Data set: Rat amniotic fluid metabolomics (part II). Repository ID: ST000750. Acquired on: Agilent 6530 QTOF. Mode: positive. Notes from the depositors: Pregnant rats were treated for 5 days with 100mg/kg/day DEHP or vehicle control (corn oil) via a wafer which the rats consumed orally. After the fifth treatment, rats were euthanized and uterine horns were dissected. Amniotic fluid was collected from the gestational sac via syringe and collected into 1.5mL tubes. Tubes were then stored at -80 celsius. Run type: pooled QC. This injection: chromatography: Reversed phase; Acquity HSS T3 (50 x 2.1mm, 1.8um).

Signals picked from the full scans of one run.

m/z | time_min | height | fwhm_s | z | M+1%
297.150 | 22.13 | 4.9e3 | 3 | 2 | 38
240.100 | 22.13 | 4.1e3 | 4 | - | -
624.281 | 22.13 | 4.0e3 | 4 | - | -
527.810 | 22.13 | 3.0e3 | 3 | - | -
487.327 | 22.13 | 2.8e3 | 4 | - | -
598.265 | 22.13 | 2.2e3 | 6 | - | -
467.242 | 22.14 | 8.9e3 | 2 | 1 | 29
580.306 | 22.14 | 7.4e3 | 3 | 1 | 45
515.312 | 22.14 | 6.9e3 | 3 | 2 | 54
309.623 | 22.14 | 5.7e3 | 3 | - | -
333.244 | 22.14 | 5.1e3 | 6 | - | -
586.308 | 22.14 | 4.4e3 | 3 | - | -
417.780 | 22.14 | 4.3e3 | 3 | 2 | 62
240.103 | 22.14 | 3.6e3 | 3 | - | -
398.218 | 22.14 | 3.3e3 | 4 | - | -
269.644 | 22.14 | 3.1e3 | 2 | - | -
295.203 | 22.14 | 2.6e3 | 3 | - | -
277.630 | 22.14 | 2.6e3 | 3 | - | -
693.474 | 22.14 | 2.6e3 | 5 | - | -
298.148 | 22.14 | 2.2e3 | 4 | - | -
463.301 | 22.15 | 1.1e4 | 4 | 1 | 30
325.236 | 22.15 | 7.8e3 | 3 | - | -
454.294 | 22.15 | 7.8e3 | 3 | 1 | 34
246.625 | 22.15 | 5.5e3 | 4 | 2 | 31
273.647 | 22.15 | 3.6e3 | 5 | - | -
190.627 | 22.15 | 2.3e3 | 9 | - | -
476.276 | 22.15 | 2.3e3 | 4 | - | -
275.633 | 22.15 | 2.3e3 | 3 | - | -
169.106 | 22.15 | 2.1e3 | 6 | - | -
297.242 | 22.15 | 1.1e4 | 4 | 1 | 21
374.303 | 22.15 | 5.7e3 | 3 | - | -
369.248 | 22.15 | 3.2e3 | 6 | - | -
171.102 | 22.15 | 2.4e3 | 2 | - | -
507.330 | 22.16 | 1.1e4 | 4 | - | -
339.226 | 22.16 | 1.1e4 | 4 | 1 | 23
508.337 | 22.16 | 6.9e3 | 5 | 1 | 36
350.302 | 22.16 | 6.4e3 | 6 | - | -
380.252 | 22.16 | 4.0e3 | 12 | - | -
365.261 | 22.16 | 2.2e3 | 4 | - | -
284.265 | 22.16 | 2.2e3 | 8 | - | -
300.237 | 22.16 | 2.1e3 | 4 | - | -
306.249 | 22.17 | 5.1e3 | 7 | - | -
348.287 | 22.17 | 2.9e3 | 4 | - | -
300.233 | 22.17 | 2.4e3 | 7 | - | -
293.206 | 22.17 | 2.4e3 | 3 | - | -
547.368 | 22.17 | 2.2e3 | 3 | - | -
365.253 | 22.17 | 2.1e3 | 6 | - | -
386.399 | 22.18 | 2.5e3 | 3 | - | -
142.032 | 22.18 | 2.4e3 | 17 | - | -
383.255 | 22.18 | 2.2e3 | 3 | - | -
309.232 | 22.19 | 1.1e4 | 5 | - | -
357.240 | 22.19 | 1.1e4 | 5 | 1 | 26
551.356 | 22.19 | 1.1e4 | 4 | 1 | 36
292.654 | 22.19 | 6.3e3 | 4 | - | -
335.256 | 22.19 | 5.5e3 | 8 | - | -
595.382 | 22.20 | 9.9e3 | 4 | 1 | 39
144.977 | 22.20 | 4.5e3 | 12 | - | -
277.214 | 22.20 | 2.8e3 | 9 | - | -
161.110 | 22.20 | 2.1e3 | 7 | - | -
211.933 | 22.20 | 2.1e3 | 6 | - | -
112.987 | 22.20 | 2.0e3 | 6 | - | -
206.632 | 22.20 | 6.5e3 | 7 | 2 | 41
381.243 | 22.20 | 6.3e3 | 4 | - | -
144.980 | 22.20 | 4.8e3 | 21 | - | -
214.918 | 22.20 | 4.4e3 | 6 | - | -
188.919 | 22.20 | 3.3e3 | 6 | - | -
337.107 | 22.20 | 2.2e3 | 7 | - | -
349.238 | 22.20 | 2.2e3 | 3 | - | -
639.407 | 22.21 | 8.1e3 | 4 | 1 | 38
337.256 | 22.21 | 7.6e3 | 6 | 1 | 27
140.961 | 22.21 | 5.6e3 | 5 | - | -
311.252 | 22.21 | 5.2e3 | 4 | - | -
213.640 | 22.21 | 5.0e3 | 7 | - | -
115.958 | 22.21 | 4.8e3 | 8 | - | -
413.269 | 22.21 | 3.4e3 | 6 | - | -
382.262 | 22.21 | 2.6e3 | 8 | - | -
463.760 | 22.21 | 2.2e3 | 6 | - | -
683.434 | 22.22 | 6.9e3 | 4 | 1 | 44
156.986 | 22.22 | 3.3e3 | 6 | - | -
291.229 | 22.22 | 3.2e3 | 4 | - | -
397.249 | 22.22 | 2.2e3 | 9 | - | -
368.259 | 22.22 | 2.0e3 | 6 | - | -
727.459 | 22.23 | 6.0e3 | 4 | 1 | 37
570.349 | 22.24 | 1.1e4 | 3 | - | -
592.334 | 22.24 | 9.5e3 | 2 | - | -
304.654 | 22.24 | 7.5e3 | 3 | 2 | 37
416.773 | 22.24 | 2.7e3 | 6 | - | -
419.257 | 22.24 | 2.6e3 | 5 | 2 | 57
552.309 | 22.25 | 5.2e3 | 3 | - | -
296.630 | 22.25 | 5.1e3 | 5 | - | -
275.136 | 22.25 | 3.8e3 | 4 | - | -
434.782 | 22.25 | 2.0e3 | 7 | - | -
521.636 | 22.25 | 1.1e4 | 3 | 3 | 82
598.266 | 22.25 | 8.9e3 | 4 | 1 | 36
599.438 | 22.25 | 8.8e3 | 3 | - | -
557.290 | 22.25 | 7.9e3 | 3 | 2 | 56
796.969 | 22.25 | 7.6e3 | 3 | 2 | 89
771.964 | 22.25 | 7.5e3 | 3 | 2 | 104
296.148 | 22.25 | 5.3e3 | 4 | - | -
522.796 | 22.25 | 5.2e3 | 3 | - | -
